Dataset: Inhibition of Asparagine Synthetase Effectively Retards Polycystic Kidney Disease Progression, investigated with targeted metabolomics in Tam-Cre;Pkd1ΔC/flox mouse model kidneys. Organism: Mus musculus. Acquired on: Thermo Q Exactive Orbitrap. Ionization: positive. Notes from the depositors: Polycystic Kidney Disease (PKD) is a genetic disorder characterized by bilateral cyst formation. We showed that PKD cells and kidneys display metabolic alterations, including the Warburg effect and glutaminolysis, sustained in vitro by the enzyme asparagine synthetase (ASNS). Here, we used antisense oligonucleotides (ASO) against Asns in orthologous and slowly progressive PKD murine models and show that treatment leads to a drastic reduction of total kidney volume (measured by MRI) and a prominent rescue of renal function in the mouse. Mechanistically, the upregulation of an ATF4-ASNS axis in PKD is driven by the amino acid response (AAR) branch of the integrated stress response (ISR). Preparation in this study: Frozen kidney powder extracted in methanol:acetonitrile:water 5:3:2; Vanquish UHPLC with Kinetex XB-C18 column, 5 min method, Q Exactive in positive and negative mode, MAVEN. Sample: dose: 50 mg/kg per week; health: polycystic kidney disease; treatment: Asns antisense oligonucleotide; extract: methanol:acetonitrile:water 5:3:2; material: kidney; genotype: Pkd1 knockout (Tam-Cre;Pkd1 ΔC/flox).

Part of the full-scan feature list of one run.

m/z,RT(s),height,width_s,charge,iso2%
762.591,121,5.1e5,16,-,-
342.780,121,4.6e5,9,-,-
240.232,121,4.4e5,1,-,-
214.180,121,3.9e5,2,-,-
365.277,121,3.1e5,1,-,-
258.206,121,2.8e5,2,-,-
432.763,121,2.6e5,9,-,-
430.748,121,2.3e5,9,2,-
112.520,121,2.0e5,1,-,-
84.286,121,2.0e5,14,-,-
424.260,121,1.9e5,9,-,-
606.413,121,1.6e5,3,-,-
394.295,121,1.5e5,1,-,-
330.246,121,1.5e5,1,-,-
243.159,121,9.3e4,2,-,-
805.558,121,9.0e4,22,-,-
412.741,121,8.7e4,8,-,-
813.548,121,8.0e4,6,-,-
371.316,121,7.9e4,4,-,-
255.159,121,7.8e4,10,-,-
213.110,121,7.5e4,2,-,-
767.578,121,6.6e4,3,-,-
756.554,122,7.8e5,13,-,-
370.295,122,7.6e5,2,1,-
351.283,122,3.9e5,11,-,-
407.756,122,2.5e5,8,-,-
762.507,122,1.4e5,8,1,-
412.306,122,1.4e5,1,-,-
442.338,122,1.4e5,2,-,-
438.298,122,1.3e5,3,-,-
103.087,122,1.3e5,3,-,-
407.250,122,1.3e5,5,-,-
126.103,122,1.2e5,4,-,-
128.118,122,1.0e5,3,-,-
726.534,122,9.9e4,10,-,-
447.293,122,9.3e4,1,-,-
391.243,122,8.2e4,3,-,-
153.127,122,8.2e4,3,-,-
786.508,122,8.1e4,7,-,-
391.284,122,7.6e4,2,-,-
674.440,122,7.5e4,4,-,-
409.724,122,7.2e4,7,-,-
100.040,122,6.5e4,2,-,-
155.993,122,6.0e4,2,-,-
544.339,122,3.1e5,2,1,-
705.591,122,2.1e5,12,-,-
317.196,122,2.0e5,1,-,-
789.620,122,1.8e5,14,-,-
227.164,122,1.6e5,2,-,-
228.269,122,1.5e5,2,-,-
125.096,122,7.3e4,3,-,-
624.351,122,5.3e4,3,-,-
295.227,122,1.3e6,2,1,-
320.295,122,4.5e5,1,-,-
213.600,122,2.2e5,2,-,-
157.050,122,1.7e5,2,-,-
288.641,122,1.5e5,2,-,-
732.610,122,1.3e5,11,-,-
294.155,122,1.0e5,1,-,-
443.233,122,9.8e4,1,-,-
812.672,122,8.9e4,9,-,-
214.601,122,8.7e4,1,-,-
466.329,122,7.9e4,1,-,-
299.110,123,1.2e6,2,1,-
353.230,123,7.9e5,2,1,-
277.128,123,6.5e5,2,1,-
313.237,123,6.2e5,2,1,-
440.337,123,4.6e5,1,-,-
124.087,123,4.1e5,2,-,-
608.392,123,2.7e5,5,1,-
318.300,123,2.6e5,2,-,-
203.091,123,1.6e5,1,-,-
356.262,123,1.4e5,1,-,-
322.186,123,1.3e5,1,-,-
185.117,123,7.2e4,1,-,-
778.538,123,5.8e4,4,-,-
302.305,123,9.5e5,1,1,-
405.285,123,5.1e5,1,1,-
110.071,123,5.0e5,1,-,-
427.267,123,3.5e5,1,-,-
101.035,123,3.0e5,1,-,-
347.222,123,2.6e5,2,-,-
387.274,123,2.0e5,2,-,-
115.050,123,1.8e5,3,-,-
122.071,123,1.0e5,4,-,-
814.688,123,8.6e4,10,-,-
87.055,123,8.4e4,4,-,-
396.311,123,1.2e6,1,1,-
113.071,123,3.9e5,2,-,-
258.279,123,3.5e5,1,-,-
672.422,123,1.9e5,4,1,-
662.439,123,7.1e4,4,-,-
271.190,123,5.6e4,1,-,-
526.293,123,3.3e5,2,1,-
213.142,123,2.2e5,9,-,-
331.675,123,1.4e5,3,-,-
199.169,123,1.3e5,1,-,-
72.271,123,1.2e5,3,-,-
720.554,123,1.0e5,7,-,-
772.586,123,9.0e4,8,-,-
342.373,123,8.8e4,2,-,-
114.066,123,6.3e4,4,-,-
99.014,124,1.6e5,2,-,-
155.107,124,1.2e5,2,-,-
546.353,124,1.4e6,3,1,5
214.253,124,7.4e5,1,1,-
537.315,124,3.7e5,2,2,-
330.675,124,3.5e5,2,-,-
317.659,124,2.9e5,2,-,-
211.133,124,2.8e5,2,-,-
306.152,124,2.7e5,2,2,-
290.284,124,2.1e5,1,-,-
149.023,124,2.0e5,2,-,-
534.295,124,1.9e5,1,-,-
298.144,124,1.4e5,2,-,-
184.073,124,1.4e5,8,-,-
809.653,124,1.2e5,12,-,-
731.542,124,1.1e5,13,-,-
225.196,124,7.8e4,1,-,-
677.422,124,7.8e4,4,-,-
840.589,124,7.5e4,5,-,-
349.330,124,7.1e4,2,-,-
312.160,124,7.0e4,3,-,-
361.201,124,6.9e4,1,-,-
316.660,124,8.8e5,2,2,-
310.162,124,8.3e5,4,2,-
792.557,124,6.2e5,15,-,-
523.300,124,5.4e5,2,2,-
124.086,124,3.7e5,2,-,-
275.633,124,2.4e5,1,-,-
446.327,124,2.3e5,1,-,-
497.362,124,2.1e5,2,-,-
136.022,124,2.0e5,2,-,-
318.658,124,1.9e5,2,-,-
295.149,124,1.5e5,2,2,-
131.093,124,1.5e5,1,-,-
320.167,124,1.5e5,2,-,-
525.297,124,1.2e5,1,-,-
124.336,124,1.2e5,2,-,-
675.544,124,1.0e5,7,-,-
785.483,124,9.9e4,2,-,-
770.967,124,9.8e4,1,-,-
746.570,124,9.6e4,13,-,-
321.165,124,7.9e4,2,-,-
80.051,124,7.3e4,3,-,-
332.673,124,6.1e4,3,-,-
416.337,124,1.2e6,1,1,-
270.315,124,3.2e5,1,-,-
143.143,124,2.7e5,1,-,-
307.150,124,1.2e5,2,-,-
87.081,124,1.1e5,1,-,-
551.331,124,1.0e5,2,-,-
466.352,124,8.6e4,1,-,-
313.321,124,8.0e4,2,-,-
318.279,124,6.6e4,2,-,-
74.096,125,9.7e5,6,-,-
69.070,125,6.9e5,2,-,-
90.507,125,2.7e5,1,-,-
676.419,125,1.8e5,4,-,-
763.595,125,9.8e4,15,-,-
331.177,125,9.1e4,2,-,-
105.091,125,8.9e4,1,-,-
162.076,125,8.3e4,5,-,-
161.154,125,7.7e4,1,-,-
261.110,125,6.8e4,1,-,-
422.327,125,7.0e5,2,1,-
250.178,125,4.5e5,1,-,-
87.092,125,2.3e5,1,-,-
84.081,125,2.0e5,23,-,-
540.366,125,2.0e5,2,1,-
211.169,125,1.9e5,2,-,-
478.328,125,1.8e5,3,-,-
338.261,125,1.5e5,3,-,-
193.159,125,1.2e5,2,-,-
500.379,125,1.2e5,2,-,-
153.113,125,1.1e5,2,-,-
506.361,125,1.1e5,5,-,-
572.372,125,1.0e5,2,-,-
175.148,125,1.0e5,2,-,-
797.625,125,9.7e4,12,-,-
340.357,125,9.5e4,2,-,-
309.164,125,8.1e4,2,-,-
810.654,125,7.8e4,8,-,-
128.107,125,6.9e4,2,-,-
284.295,125,1.8e5,2,-,-
289.139,125,1.3e5,1,-,-
397.324,125,1.2e5,10,-,-
77.999,125,9.5e4,2,-,-
260.222,125,7.8e4,1,-,-
269.138,125,5.8e4,1,-,-
799.670,125,5.5e4,2,-,-
213.146,126,1.5e6,2,1,-
191.164,126,5.2e5,2,-,-
255.159,126,2.7e5,2,-,-
115.112,126,8.4e4,1,-,-
264.269,126,7.3e4,2,-,-
89.507,126,1.5e6,2,-,-
404.207,126,1.1e6,1,1,-
272.258,126,8.6e5,1,-,-
240.269,126,5.7e5,2,1,-
